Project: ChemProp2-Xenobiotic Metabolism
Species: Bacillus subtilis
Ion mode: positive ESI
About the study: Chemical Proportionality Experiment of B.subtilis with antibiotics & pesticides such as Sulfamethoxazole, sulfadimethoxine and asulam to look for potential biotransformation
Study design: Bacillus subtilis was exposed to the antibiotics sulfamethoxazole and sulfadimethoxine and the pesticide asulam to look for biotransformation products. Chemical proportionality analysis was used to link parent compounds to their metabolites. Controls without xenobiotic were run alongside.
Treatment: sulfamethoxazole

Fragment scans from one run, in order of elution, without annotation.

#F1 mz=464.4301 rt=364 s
57.0705 | 9.7
74.0971 | 100.0
113.0051 | 4.9
131.9768 | 4.7
217.2474 | 10.6
217.2731 | 23.8
303.3342 | 9.1
367.6533 | 4.7

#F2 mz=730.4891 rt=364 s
74.0971 | 100.0
147.1857 | 12.4
183.1624 | 81.2
185.1594 | 15.5
292.2289 | 4.2
401.2936 | 2.5

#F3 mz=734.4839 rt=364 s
74.0971 | 100.0
75.1003 | 2.4
147.1860 | 12.5
183.1624 | 53.5
184.1654 | 3.9
185.1593 | 49.2
220.2473 | 2.7
294.2263 | 3.0
403.2899 | 2.2

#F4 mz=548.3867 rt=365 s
57.0706 | 10.2
74.0971 | 100.0
80.9484 | 6.5
289.0329 | 3.7
303.3052 | 3.7
303.3387 | 5.6

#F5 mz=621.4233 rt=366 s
74.0971 | 100.0
147.1861 | 7.9
183.1624 | 48.7
185.1597 | 11.4
217.2599 | 5.5
303.3074 | 2.2
303.3421 | 2.7

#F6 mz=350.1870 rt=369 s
71.0406 | 2.2
74.0971 | 100.0
96.0790 | 15.7
132.0551 | 77.0
157.8743 | 2.1
202.9588 | 2.5
218.1164 | 12.3
303.3209 | 4.2

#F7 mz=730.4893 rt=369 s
74.0971 | 100.0
147.1858 | 12.5
183.1624 | 86.8
185.1594 | 16.2
292.2274 | 5.3
401.2946 | 2.1

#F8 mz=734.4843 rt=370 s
59.0498 | 2.2
74.0971 | 100.0
75.1003 | 3.7
147.1861 | 13.5
183.1623 | 54.7
184.1662 | 2.8
185.1594 | 55.2
294.2232 | 3.0
341.9150 | 2.2
403.2917 | 3.1
489.5846 | 2.2
498.9644 | 2.1

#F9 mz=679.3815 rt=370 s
59.0497 | 10.5
74.0971 | 50.0
88.8661 | 3.2
96.0787 | 5.6
115.1511 | 3.1
128.0968 | 2.7
132.0552 | 100.0
134.0522 | 19.5
147.1855 | 3.5
183.1616 | 16.6
205.1430 | 14.4
220.7755 | 9.4
241.1201 | 10.9
243.1176 | 4.1
350.1852 | 10.6
352.1833 | 8.9
387.9831 | 2.9
543.3596 | 3.9

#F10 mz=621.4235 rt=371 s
74.0971 | 100.0
147.1857 | 7.9
183.1623 | 50.6
185.1594 | 11.2

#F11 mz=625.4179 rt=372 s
74.0970 | 100.0
80.9483 | 9.3
90.9770 | 5.7
96.8635 | 3.3
129.9879 | 3.6
147.1856 | 10.6
158.9646 | 3.7
183.1625 | 27.7
185.1596 | 38.3
216.9223 | 5.2
219.1519 | 13.2
226.9518 | 4.9
292.6922 | 3.7
526.0422 | 3.6

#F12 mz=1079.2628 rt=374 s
91.0582 | 10.1
170.8831 | 4.1
285.0077 | 5.4
303.3282 | 14.8
356.0683 | 4.6
437.1284 | 5.0
472.9344 | 5.2
486.4742 | 5.5
643.1392 | 4.5
927.0433 | 5.0
1043.3462 | 5.0
1079.2587 | 100.0
